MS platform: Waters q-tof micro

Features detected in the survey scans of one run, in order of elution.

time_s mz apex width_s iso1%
451 834.748 1.4e3 5 47
451 951.743 7.5e3 4 62
451 709.527 2.5e3 2 -
451 975.820 2.1e3 2 -
451 708.501 1.4e3 3 -
451 875.710 5.9e3 6 53
451 943.708 2.8e3 5 -
451 911.778 3.8e3 8 -
451 949.795 2.9e3 2 64
451 847.751 2.5e3 6 -
451 903.729 1.5e3 4 -
451 1014.823 1.5e3 2 -
452 806.724 5.5e3 5 -
452 1058.851 4.0e3 4 -
452 688.600 2.3e3 1 64
452 812.680 1.6e3 4 51
452 901.725 5.0e3 9 -
452 785.663 3.4e3 3 46
452 693.559 2.7e3 3 54
452 688.605 2.6e3 3 -
452 844.740 1.1e4 10 -
452 849.696 6.1e3 4 55
452 975.809 1.6e3 1 31
452 821.733 1.4e3 4 -
452 811.680 2.3e3 4 -
452 944.723 2.0e3 5 39
452 873.768 1.8e3 5 -
452 908.775 1.7e3 6 -
452 953.749 1.4e3 3 -
452 780.707 6.6e3 3 66
452 888.778 3.1e3 2 57
452 833.734 1.9e3 3 -
452 801.634 1.5e3 3 -
453 603.529 1.5e3 3 -
453 927.741 4.5e3 4 70
453 1032.835 1.0e4 2 73
453 902.731 3.0e3 9 -
453 1004.795 3.0e3 4 -
453 807.730 2.9e3 3 -
453 703.621 1.5e3 2 45
454 1034.850 1.0e4 3 61
454 820.727 1.3e3 2 -
454 149.024 5.0e3 80 -
454 832.736 3.7e3 5 57
454 978.782 3.3e3 3 67
454 754.689 2.8e3 3 59
454 383.349 2.4e3 2 33
454 1005.800 2.1e3 2 -
454 1060.865 2.0e3 3 51
454 698.662 1.9e3 2 -
455 1014.860 1.7e3 1 38
455 998.818 4.4e3 5 -
455 780.699 3.1e3 1 -
456 737.696 2.4e3 3 -
457 229.195 9.5e3 3 17
457 273.258 8.5e3 3 21
457 163.149 8.4e3 3 13
457 121.102 6.9e3 3 10
457 123.117 5.9e3 3 14
457 95.086 5.8e3 3 7
457 369.663 5.6e3 2 -
457 201.164 4.9e3 3 17
457 386.378 4.6e3 3 33
457 245.226 4.5e3 3 24
457 285.258 4.0e3 3 32
457 133.102 3.6e3 3 -
457 177.164 3.5e3 3 -
457 369.561 3.5e3 2 -
457 207.211 3.2e3 3 -
457 97.101 2.8e3 2 -
457 191.179 2.6e3 3 -
457 299.275 2.6e3 3 26
457 125.133 2.0e3 3 -
457 241.195 1.6e3 4 -
457 105.070 1.4e3 2 -
457 217.196 8.8e3 3 19
457 205.196 8.6e3 3 15
457 247.242 8.5e3 3 21
457 109.101 7.3e3 3 8
457 179.180 6.0e3 3 16
457 313.290 5.2e3 3 23
457 193.196 5.1e3 3 -
457 165.165 5.1e3 3 -
457 81.070 3.6e3 3 -
457 151.148 3.5e3 3 17
457 137.133 3.4e3 3 -
457 111.117 2.8e3 3 13
457 301.290 2.0e3 3 -
457 187.149 1.8e3 3 -
457 1176.012 1.7e3 2 76
457 159.117 1.6e3 3 -
457 470.433 1.4e3 3 37
457 607.485 3.3e3 4 37
457 261.258 3.2e3 3 29
457 107.086 2.7e3 3 -
457 119.086 2.1e3 3 -
457 83.086 1.8e3 3 -
457 235.241 1.8e3 3 -
457 569.527 1.7e3 3 47
457 231.210 2.2e3 3 19
